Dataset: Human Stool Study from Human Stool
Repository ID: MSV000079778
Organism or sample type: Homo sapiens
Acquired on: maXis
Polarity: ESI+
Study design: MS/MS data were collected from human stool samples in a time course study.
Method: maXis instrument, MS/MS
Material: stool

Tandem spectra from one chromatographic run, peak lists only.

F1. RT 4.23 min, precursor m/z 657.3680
129.104 (4)
137.060 (4)
164.070 (4)
180.068 (4)
180.101 (4)
182.081 (6)
203.109 (3)
243.152 (3)
331.126 (4)
331.163 (3)
461.169 (3)
547.262 (3)
655.282 (4)
657.367 (100)

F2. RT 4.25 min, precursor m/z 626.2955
164.069 (8)
180.103 (9)
182.082 (6)
212.071 (25)
213.073 (8)
229.074 (12)
230.080 (21)
606.271 (17)
607.273 (8)
608.282 (10)
609.292 (7)
623.034 (11)
624.281 (93)
626.296 (100)

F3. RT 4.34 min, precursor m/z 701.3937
143.122 (2)
171.118 (2)
180.103 (3)
215.145 (2)
217.083 (2)
317.112 (3)
351.167 (3)
392.092 (2)
397.177 (9)
398.170 (2)
443.177 (2)
513.146 (2)
562.229 (2)
701.394 (100)

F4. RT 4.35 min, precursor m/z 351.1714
107.061 (44)
117.058 (21)
136.076 (41)
171.076 (23)
175.122 (100)
180.103 (24)
190.088 (25)
191.080 (21)
192.070 (24)
193.134 (19)
227.122 (20)
241.075 (19)
289.204 (22)
334.212 (56)

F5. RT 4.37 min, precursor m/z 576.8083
120.081 (45)
141.104 (56)
169.097 (98)
180.103 (69)
181.106 (27)
209.103 (65)
210.107 (36)
233.151 (30)
286.177 (100)
287.179 (34)
298.141 (29)
316.153 (30)
322.184 (51)
377.134 (27)

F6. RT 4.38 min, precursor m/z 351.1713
107.071 (30)
120.077 (27)
130.087 (32)
134.097 (28)
135.032 (26)
136.078 (27)
145.083 (41)
148.037 (47)
166.053 (40)
175.122 (100)
193.135 (29)
229.085 (27)
290.140 (25)
307.135 (26)

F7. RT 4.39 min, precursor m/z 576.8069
134.093 (36)
136.076 (40)
155.075 (38)
169.100 (33)
180.103 (100)
192.072 (34)
200.136 (35)
209.104 (68)
215.142 (33)
233.162 (42)
286.175 (45)
298.138 (49)
345.141 (35)
424.118 (34)

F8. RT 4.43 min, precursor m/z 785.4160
155.071 (4)
180.101 (5)
181.050 (4)
305.183 (4)
309.185 (4)
317.112 (10)
318.115 (5)
363.096 (4)
397.181 (8)
442.264 (4)
451.202 (4)
474.225 (7)
701.229 (4)
785.415 (100)

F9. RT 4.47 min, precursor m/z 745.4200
127.041 (13)
129.103 (7)
138.053 (7)
180.102 (13)
230.115 (8)
258.047 (7)
305.191 (7)
397.174 (10)
420.167 (8)
437.172 (7)
459.241 (7)
742.327 (8)
743.252 (7)
745.417 (100)

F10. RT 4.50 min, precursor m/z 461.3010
120.079 (7)
136.077 (7)
166.086 (27)
180.101 (9)
299.104 (16)
317.112 (14)
332.226 (8)
397.284 (7)
415.295 (9)
428.088 (100)
429.090 (14)
446.099 (56)
447.099 (9)
461.300 (22)

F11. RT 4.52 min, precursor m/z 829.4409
180.101 (10)
182.061 (4)
305.189 (6)
317.113 (6)
329.164 (4)
338.171 (4)
398.203 (4)
400.188 (4)
432.160 (4)
464.654 (4)
476.156 (4)
653.221 (5)
827.367 (5)
829.443 (100)

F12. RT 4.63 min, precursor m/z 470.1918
180.101 (23)
327.133 (19)
359.145 (11)
360.135 (19)
377.152 (14)
392.157 (17)
402.145 (23)
420.154 (100)
421.157 (35)
432.119 (20)
438.165 (56)
439.170 (17)
450.129 (22)
451.127 (12)

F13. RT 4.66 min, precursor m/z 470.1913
180.101 (60)
290.139 (15)
299.100 (17)
377.145 (22)
402.144 (19)
403.146 (20)
420.158 (100)
421.154 (17)
432.115 (26)
438.164 (51)
439.173 (27)
450.128 (40)
451.131 (21)
468.144 (19)

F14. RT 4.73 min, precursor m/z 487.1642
120.082 (23)
127.037 (35)
129.101 (20)
130.087 (17)
137.042 (19)
145.049 (66)
159.114 (17)
180.100 (100)
181.096 (19)
205.118 (21)
303.170 (27)
313.061 (18)
331.163 (19)
345.140 (27)

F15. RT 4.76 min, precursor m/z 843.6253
120.079 (36)
136.077 (29)
159.090 (34)
180.099 (77)
181.050 (31)
182.079 (31)
283.141 (34)
305.180 (66)
347.077 (29)
400.232 (41)
454.191 (43)
552.130 (28)
826.314 (31)
843.624 (100)

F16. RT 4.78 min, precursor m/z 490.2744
118.087 (28)
120.080 (29)
129.104 (46)
159.115 (27)
173.129 (100)
180.102 (83)
201.123 (29)
205.119 (43)
233.163 (32)
303.172 (37)
391.201 (25)
456.081 (36)
458.130 (38)
476.143 (37)

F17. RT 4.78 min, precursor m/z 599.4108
157.133 (43)
171.148 (24)
180.102 (31)
185.128 (99)
185.162 (15)
187.142 (15)
199.181 (41)
213.159 (19)
227.174 (21)
284.197 (100)
285.199 (22)
292.096 (23)
397.281 (34)
398.285 (22)

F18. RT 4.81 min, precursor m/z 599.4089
136.074 (13)
157.132 (15)
171.146 (13)
180.100 (100)
185.129 (53)
275.137 (27)
284.196 (51)
292.094 (13)
293.151 (15)
305.185 (16)
393.201 (15)
397.280 (17)
551.300 (12)
579.312 (14)

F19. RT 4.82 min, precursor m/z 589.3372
133.084 (32)
136.075 (24)
166.086 (25)
177.109 (26)
180.101 (100)
181.097 (23)
215.136 (32)
267.118 (27)
327.177 (26)
376.156 (22)
396.168 (30)
468.217 (31)
569.189 (22)
587.354 (25)

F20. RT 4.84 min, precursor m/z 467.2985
174.089 (25)
180.099 (100)
199.073 (26)
202.086 (31)
303.171 (32)
326.159 (52)
402.139 (49)
420.153 (95)
429.087 (29)
430.073 (28)
432.107 (25)
438.160 (57)
439.172 (31)
448.081 (25)

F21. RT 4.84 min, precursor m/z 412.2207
150.091 (14)
168.101 (41)
180.101 (24)
260.027 (27)
272.126 (23)
287.138 (100)
288.022 (84)
288.138 (28)
289.026 (22)
306.034 (27)
374.076 (52)
375.076 (26)
392.085 (43)
412.219 (60)

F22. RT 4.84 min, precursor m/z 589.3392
95.047 (32)
111.073 (29)
124.077 (32)
126.091 (40)
133.085 (43)
162.089 (39)
173.128 (35)
177.110 (35)
180.101 (100)
181.101 (32)
284.098 (30)
461.235 (34)
573.125 (34)
574.129 (31)

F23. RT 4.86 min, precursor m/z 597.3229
180.101 (100)
181.103 (11)
275.138 (32)
276.139 (6)
293.147 (14)
305.184 (5)
597.327 (9)

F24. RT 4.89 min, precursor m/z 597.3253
180.101 (100)
181.104 (10)
275.138 (37)
276.139 (4)
293.148 (14)
305.184 (7)
597.324 (8)

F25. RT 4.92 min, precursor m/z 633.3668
120.079 (16)
133.084 (22)
180.101 (25)
185.162 (38)
191.120 (14)
213.158 (55)
219.110 (18)
237.122 (23)
326.241 (23)
343.162 (100)
344.170 (80)
397.277 (19)
469.250 (18)
512.230 (11)

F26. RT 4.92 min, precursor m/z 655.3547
133.082 (11)
166.086 (11)
168.100 (11)
180.102 (31)
210.111 (10)
305.184 (12)
393.201 (9)
454.198 (10)
456.211 (25)
481.254 (12)
652.337 (25)
652.842 (13)
653.344 (16)
655.347 (100)

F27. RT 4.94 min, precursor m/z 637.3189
343.163 (44)
344.171 (100)
345.174 (25)
469.254 (20)
470.257 (7)
512.235 (15)
513.238 (4)
637.318 (39)

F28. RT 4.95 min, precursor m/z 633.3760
180.100 (6)
185.165 (6)
213.158 (10)
326.242 (4)
343.163 (47)
344.171 (100)
469.255 (24)
512.235 (18)

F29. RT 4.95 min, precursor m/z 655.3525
133.086 (21)
155.070 (13)
180.100 (14)
243.118 (9)
313.119 (11)
331.124 (13)
343.132 (8)
438.198 (15)
456.209 (100)
457.210 (12)
481.257 (9)
652.347 (15)
652.843 (9)
655.349 (50)

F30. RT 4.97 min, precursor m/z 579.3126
126.091 (4)
180.100 (100)
181.102 (14)
275.136 (11)
305.185 (4)

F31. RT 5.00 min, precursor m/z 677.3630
120.079 (11)
133.084 (28)
155.070 (16)
177.108 (14)
180.100 (28)
243.114 (11)
331.163 (12)
349.182 (12)
456.209 (47)
600.210 (10)
657.241 (11)
674.355 (19)
675.344 (10)
677.356 (100)

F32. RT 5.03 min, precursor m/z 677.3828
126.090 (22)
131.071 (24)
133.085 (100)
137.058 (18)
155.070 (22)
168.101 (24)
177.111 (48)
180.100 (43)
199.093 (23)
236.098 (17)
239.144 (21)
299.124 (17)
456.204 (39)
675.351 (22)

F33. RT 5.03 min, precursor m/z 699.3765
133.085 (8)
177.108 (12)
180.101 (27)
186.084 (7)
261.128 (14)
287.143 (9)
393.207 (8)
437.225 (9)
456.208 (22)
457.203 (8)
481.254 (7)
696.360 (18)
696.860 (21)
699.372 (100)

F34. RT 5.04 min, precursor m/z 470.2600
152.071 (5)
156.076 (5)
166.084 (15)
180.100 (14)
271.141 (5)
285.158 (13)
303.166 (5)
343.162 (9)
344.170 (51)
345.177 (100)
346.179 (18)
468.244 (9)
468.300 (5)
470.260 (46)

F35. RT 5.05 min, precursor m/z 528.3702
129.098 (14)
157.131 (62)
180.099 (57)
185.126 (100)
185.160 (15)
213.156 (24)
238.101 (15)
239.172 (13)
245.184 (33)
248.073 (14)
274.091 (15)
284.195 (39)
285.197 (17)
514.120 (13)

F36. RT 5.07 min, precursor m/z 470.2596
126.091 (5)
166.084 (11)
180.099 (9)
285.157 (6)
344.170 (18)
345.177 (100)
346.180 (19)
470.260 (52)

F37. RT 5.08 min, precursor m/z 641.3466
126.090 (9)
150.089 (17)
168.100 (59)
169.103 (6)
178.084 (33)
180.099 (12)
196.094 (26)
275.172 (33)
276.175 (6)
293.182 (20)
303.167 (62)
304.170 (15)
321.178 (100)
322.180 (25)

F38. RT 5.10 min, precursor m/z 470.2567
126.089 (4)
166.083 (8)
180.098 (5)
285.154 (4)
344.167 (7)
345.175 (100)
346.178 (20)
470.257 (58)

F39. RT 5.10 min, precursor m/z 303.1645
107.045 (11)
108.080 (39)
110.095 (12)
120.076 (16)
121.059 (12)
121.087 (11)
126.087 (13)
136.073 (19)
138.090 (24)
150.088 (13)
151.057 (11)
178.086 (11)
180.098 (100)
222.047 (14)

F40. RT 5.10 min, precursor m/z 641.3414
108.079 (7)
126.089 (16)
150.088 (21)
168.098 (66)
169.101 (8)
178.084 (36)
180.098 (31)
196.093 (30)
275.169 (39)
293.180 (18)
303.164 (61)
304.167 (13)
321.175 (100)
322.177 (21)

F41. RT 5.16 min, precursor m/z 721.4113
133.084 (93)
155.068 (73)
177.109 (45)
180.101 (100)
181.103 (47)
196.094 (85)
199.100 (45)
221.134 (49)
273.126 (55)
275.101 (47)
303.165 (39)
305.182 (47)
321.178 (50)
400.217 (57)

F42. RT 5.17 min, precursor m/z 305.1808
108.080 (17)
110.096 (11)
121.061 (9)
121.087 (12)
124.072 (9)
126.091 (13)
135.030 (19)
138.087 (12)
162.090 (10)
168.091 (10)
172.036 (9)
180.100 (100)
181.101 (22)
245.160 (10)

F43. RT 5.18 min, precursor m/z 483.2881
147.117 (35)
166.083 (41)
173.131 (29)
174.050 (30)
180.098 (100)
185.132 (31)
192.064 (30)
215.143 (27)
283.157 (26)
327.227 (26)
360.149 (26)
369.234 (48)
387.249 (60)
431.153 (26)

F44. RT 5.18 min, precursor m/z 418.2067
120.078 (6)
121.090 (4)
144.078 (8)
180.100 (6)
235.118 (8)
249.135 (7)
294.132 (100)
295.136 (43)
384.055 (39)
385.058 (7)
402.068 (13)
403.068 (5)
416.344 (19)
418.204 (5)

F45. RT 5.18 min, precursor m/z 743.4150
133.085 (100)
168.096 (31)
177.110 (47)
180.097 (59)
181.107 (54)
221.128 (34)
287.159 (31)
303.167 (35)
305.144 (31)
344.159 (37)
367.081 (32)
375.195 (41)
418.102 (31)
593.322 (33)

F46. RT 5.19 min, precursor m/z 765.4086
133.083 (19)
155.068 (12)
166.088 (10)
177.108 (14)
180.098 (37)
181.098 (9)
195.075 (9)
217.101 (8)
287.145 (10)
303.165 (10)
442.153 (8)
762.392 (16)
763.340 (10)
765.408 (100)

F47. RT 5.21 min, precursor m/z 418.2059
107.048 (7)
130.063 (6)
144.076 (8)
180.098 (8)
235.119 (13)
294.133 (83)
295.139 (100)
296.143 (20)
384.055 (48)
385.057 (9)
400.090 (5)
402.065 (33)
403.065 (7)
416.345 (17)

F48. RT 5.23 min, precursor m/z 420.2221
126.089 (5)
235.117 (8)
294.132 (14)
295.140 (100)
296.142 (21)
384.054 (20)
385.057 (4)
402.065 (12)

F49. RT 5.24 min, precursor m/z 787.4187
133.081 (61)
137.058 (24)
177.107 (24)
180.099 (39)
199.090 (19)
261.130 (17)
331.158 (16)
420.223 (19)
462.124 (34)
463.126 (17)
784.292 (15)
784.397 (18)
784.917 (41)
787.416 (100)

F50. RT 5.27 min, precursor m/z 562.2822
126.089 (11)
155.065 (10)
180.099 (26)
232.095 (7)
270.110 (15)
272.049 (7)
303.161 (8)
395.189 (7)
436.186 (14)
437.199 (59)
438.203 (17)
526.118 (14)
543.176 (8)
562.280 (100)

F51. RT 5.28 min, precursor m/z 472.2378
124.073 (5)
168.062 (7)
180.100 (100)
181.102 (12)
303.166 (17)
347.155 (17)

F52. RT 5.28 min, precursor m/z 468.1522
168.063 (10)
180.099 (100)
242.105 (10)
244.121 (15)
256.121 (10)
258.136 (16)
286.130 (18)
303.167 (21)
345.175 (15)
347.154 (19)
364.108 (16)
390.177 (9)
408.132 (12)
468.152 (96)

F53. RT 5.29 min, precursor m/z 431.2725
105.065 (47)
145.097 (34)
148.070 (35)
159.087 (34)
160.074 (41)
166.049 (37)
180.100 (100)
233.125 (36)
246.080 (34)
306.105 (63)
313.107 (39)
385.127 (37)
398.064 (35)
414.141 (36)

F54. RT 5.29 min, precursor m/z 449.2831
128.067 (12)
166.085 (5)
180.098 (15)
273.218 (4)
325.148 (15)
412.083 (9)
430.098 (9)
430.325 (100)
431.328 (33)
432.330 (9)

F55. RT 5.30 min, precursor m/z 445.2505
128.068 (11)
154.053 (4)
161.130 (4)
180.099 (13)
217.124 (5)
273.217 (8)
412.087 (8)
412.316 (5)
428.310 (4)
430.100 (5)
430.325 (100)
431.324 (10)

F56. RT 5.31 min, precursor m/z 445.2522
132.074 (7)
161.095 (5)
180.099 (28)
202.044 (7)
255.206 (12)
273.220 (5)
288.134 (6)
293.185 (6)
305.144 (5)
412.086 (7)
430.098 (9)
430.325 (100)
431.102 (6)
431.328 (11)

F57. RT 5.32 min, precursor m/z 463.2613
150.088 (25)
161.093 (24)
180.102 (100)
181.102 (32)
183.077 (25)
213.118 (24)
227.134 (26)
388.071 (22)
413.255 (23)
426.104 (35)
429.125 (28)
444.110 (34)
445.110 (32)
448.097 (34)

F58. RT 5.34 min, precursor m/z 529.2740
130.063 (100)
131.067 (14)
180.099 (6)
273.120 (28)
274.123 (6)
275.135 (29)
276.139 (4)
400.218 (73)
401.221 (22)
402.221 (4)

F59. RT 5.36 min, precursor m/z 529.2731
130.063 (100)
131.066 (12)
180.099 (7)
261.118 (4)
273.118 (21)
274.123 (4)
275.135 (32)
276.137 (8)
400.217 (74)
401.219 (20)

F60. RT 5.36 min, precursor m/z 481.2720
173.129 (60)
180.100 (76)
185.129 (71)
187.145 (61)
197.128 (58)
243.136 (60)
309.181 (100)
315.225 (85)
327.189 (59)
339.128 (64)
369.198 (56)
375.247 (84)
387.211 (56)
445.253 (56)

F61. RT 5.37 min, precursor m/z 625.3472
180.099 (53)
181.104 (14)
301.150 (17)
343.162 (19)
344.168 (47)
345.170 (17)
468.242 (83)
469.244 (40)
477.985 (18)
539.999 (16)
593.322 (62)
594.323 (49)
622.021 (100)
623.022 (36)

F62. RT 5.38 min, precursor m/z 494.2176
166.084 (11)
180.102 (25)
184.070 (66)
202.081 (60)
203.085 (13)
315.156 (13)
325.146 (20)
369.139 (20)
370.147 (12)
398.338 (29)
416.345 (100)
417.348 (23)
476.096 (12)
494.219 (45)

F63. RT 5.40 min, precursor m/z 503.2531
144.077 (3)
158.100 (3)
168.099 (2)
180.098 (10)
202.061 (2)
209.098 (3)
210.107 (7)
245.036 (2)
245.129 (2)
335.190 (2)
345.139 (4)
487.263 (4)
488.250 (2)
503.253 (100)

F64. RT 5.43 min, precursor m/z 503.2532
120.079 (4)
126.090 (3)
148.075 (3)
173.131 (3)
180.101 (9)
181.102 (3)
187.146 (3)
210.108 (7)
295.112 (3)
301.111 (3)
347.156 (4)
415.237 (3)
467.077 (3)
503.253 (100)

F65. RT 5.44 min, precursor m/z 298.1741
126.090 (43)
148.074 (29)
152.069 (43)
166.083 (87)
178.084 (51)
180.102 (28)
211.119 (47)
212.127 (29)
213.135 (33)
225.137 (35)
226.139 (31)
271.143 (36)
272.148 (33)
285.156 (100)

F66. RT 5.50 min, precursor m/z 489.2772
119.084 (16)
138.088 (12)
147.119 (15)
168.104 (23)
180.100 (83)
181.103 (11)
212.127 (11)
232.094 (14)
282.130 (12)
295.153 (11)
442.113 (14)
460.108 (23)
474.350 (17)
489.277 (100)

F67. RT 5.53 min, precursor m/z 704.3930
180.100 (100)
181.104 (15)
303.166 (4)
305.184 (10)
400.222 (16)
401.224 (6)

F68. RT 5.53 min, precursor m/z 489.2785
120.078 (17)
147.114 (14)
166.084 (13)
180.099 (91)
188.154 (15)
278.095 (14)
303.163 (15)
363.156 (19)
460.105 (20)
472.248 (15)
472.338 (28)
473.342 (17)
474.355 (18)
489.276 (100)

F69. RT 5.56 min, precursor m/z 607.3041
124.074 (8)
180.100 (100)
181.105 (18)
257.164 (7)
295.138 (7)
301.153 (10)
303.168 (44)
304.171 (16)
315.131 (12)
358.175 (16)
359.181 (8)
482.170 (7)
482.224 (9)
589.262 (17)

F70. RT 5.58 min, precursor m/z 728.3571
180.100 (49)
181.104 (14)
303.168 (14)
429.141 (12)
478.195 (35)
479.201 (100)
480.206 (34)
481.216 (14)
603.275 (29)
604.283 (21)
605.295 (18)
606.290 (16)
726.344 (12)
728.357 (82)

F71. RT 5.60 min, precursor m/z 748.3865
180.101 (100)
181.104 (12)
303.167 (4)
305.184 (10)
444.212 (10)
445.213 (9)

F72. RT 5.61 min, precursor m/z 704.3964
180.101 (100)
181.104 (15)
275.137 (5)
305.183 (8)
400.221 (26)
401.225 (5)

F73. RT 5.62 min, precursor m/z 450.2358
180.101 (5)
250.109 (6)
310.130 (7)
325.152 (100)
326.157 (24)
327.162 (4)
430.328 (15)
431.333 (7)
450.233 (7)

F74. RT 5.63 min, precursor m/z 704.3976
180.100 (100)
181.104 (10)
305.184 (7)
400.221 (21)
401.223 (5)

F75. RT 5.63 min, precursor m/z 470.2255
180.100 (12)
345.142 (100)
346.146 (28)
434.112 (9)
452.121 (7)

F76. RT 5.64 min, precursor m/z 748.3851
180.100 (100)
181.104 (12)
305.184 (11)
444.210 (7)
468.247 (13)
593.331 (17)
594.332 (7)

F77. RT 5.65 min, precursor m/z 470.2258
180.101 (11)
345.142 (100)
346.145 (21)
347.150 (5)
434.110 (10)
452.119 (9)
468.247 (6)

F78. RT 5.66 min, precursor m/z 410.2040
180.099 (47)
181.103 (15)
211.123 (25)
212.130 (14)
239.111 (17)
240.125 (20)
267.111 (100)
268.117 (89)
269.120 (23)
285.119 (83)
286.128 (88)
287.132 (22)
288.120 (12)
410.202 (14)

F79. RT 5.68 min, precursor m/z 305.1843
108.077 (18)
110.099 (12)
121.090 (13)
122.096 (49)
136.040 (12)
136.076 (17)
138.091 (22)
159.115 (16)
164.069 (18)
164.104 (21)
180.100 (100)
182.114 (93)
183.121 (12)
243.147 (12)

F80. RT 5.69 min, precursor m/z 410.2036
165.089 (31)
180.099 (42)
211.121 (38)
212.128 (25)
245.124 (17)
267.112 (100)
268.119 (45)
269.127 (19)
285.124 (62)
286.128 (72)
287.134 (27)
377.146 (32)
392.188 (18)
410.206 (18)

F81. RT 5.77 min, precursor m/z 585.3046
120.081 (4)
126.090 (3)
166.086 (3)
175.072 (2)
180.102 (12)
203.074 (2)
293.125 (9)
302.102 (2)
343.116 (5)
459.211 (8)
460.222 (42)
461.222 (15)
462.225 (2)
585.304 (100)

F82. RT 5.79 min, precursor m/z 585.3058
108.082 (4)
123.048 (4)
161.056 (4)
166.084 (5)
178.088 (4)
180.102 (16)
293.127 (12)
458.126 (4)
459.212 (12)
460.222 (47)
461.225 (14)
569.288 (5)
583.366 (4)
585.307 (100)

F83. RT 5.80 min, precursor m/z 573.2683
130.064 (100)
131.068 (14)
180.100 (22)
261.066 (64)
262.065 (18)
279.076 (69)
280.080 (22)
319.127 (21)
426.201 (27)
444.211 (92)
445.215 (22)
553.241 (28)
554.248 (20)
571.254 (72)

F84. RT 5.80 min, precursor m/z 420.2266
180.099 (6)
235.123 (6)
294.134 (8)
295.143 (100)
296.147 (17)
384.056 (13)
385.057 (5)
402.070 (4)

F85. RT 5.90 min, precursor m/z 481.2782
99.044 (62)
107.086 (64)
121.100 (47)
139.072 (55)
166.088 (52)
173.131 (51)
180.101 (80)
184.071 (48)
221.128 (46)
359.157 (82)
382.346 (100)
387.208 (49)
403.251 (53)
421.258 (43)

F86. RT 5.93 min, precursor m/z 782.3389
155.070 (22)
180.102 (83)
181.104 (28)
301.119 (100)
303.171 (29)
339.136 (22)
460.145 (71)
461.152 (24)
462.204 (20)
474.164 (23)
479.189 (28)
492.182 (27)
750.313 (92)
751.324 (38)

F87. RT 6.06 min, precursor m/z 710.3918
130.064 (10)
180.100 (25)
293.128 (12)
294.136 (10)
418.213 (16)
459.214 (10)
460.222 (11)
570.149 (19)
585.307 (45)
586.312 (24)
588.166 (14)
695.238 (14)
708.377 (21)
710.390 (100)

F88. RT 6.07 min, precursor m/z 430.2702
109.101 (27)
146.028 (33)
162.125 (35)
166.084 (47)
168.103 (26)
180.103 (100)
242.116 (39)
260.167 (27)
273.223 (33)
392.218 (100)
393.228 (41)
411.235 (28)
414.337 (50)
428.242 (31)

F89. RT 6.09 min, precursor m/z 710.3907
120.083 (18)
180.100 (60)
181.104 (17)
293.131 (18)
303.173 (19)
305.185 (17)
570.156 (35)
585.307 (33)
586.315 (15)
588.163 (41)
694.255 (15)
695.232 (27)
708.375 (16)
710.389 (100)

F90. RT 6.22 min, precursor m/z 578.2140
126.091 (22)
180.103 (27)
188.081 (13)
268.083 (11)
382.186 (11)
417.113 (11)
435.120 (70)
436.123 (19)
453.130 (100)
454.132 (29)
455.137 (13)
541.265 (11)
576.328 (13)
578.211 (24)

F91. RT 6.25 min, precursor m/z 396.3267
107.050 (2)
108.080 (2)
126.089 (2)
147.112 (1)
150.090 (2)
161.092 (1)
166.166 (2)
168.103 (7)
181.087 (2)
190.086 (2)
274.141 (2)
294.189 (2)
379.104 (1)
396.327 (100)
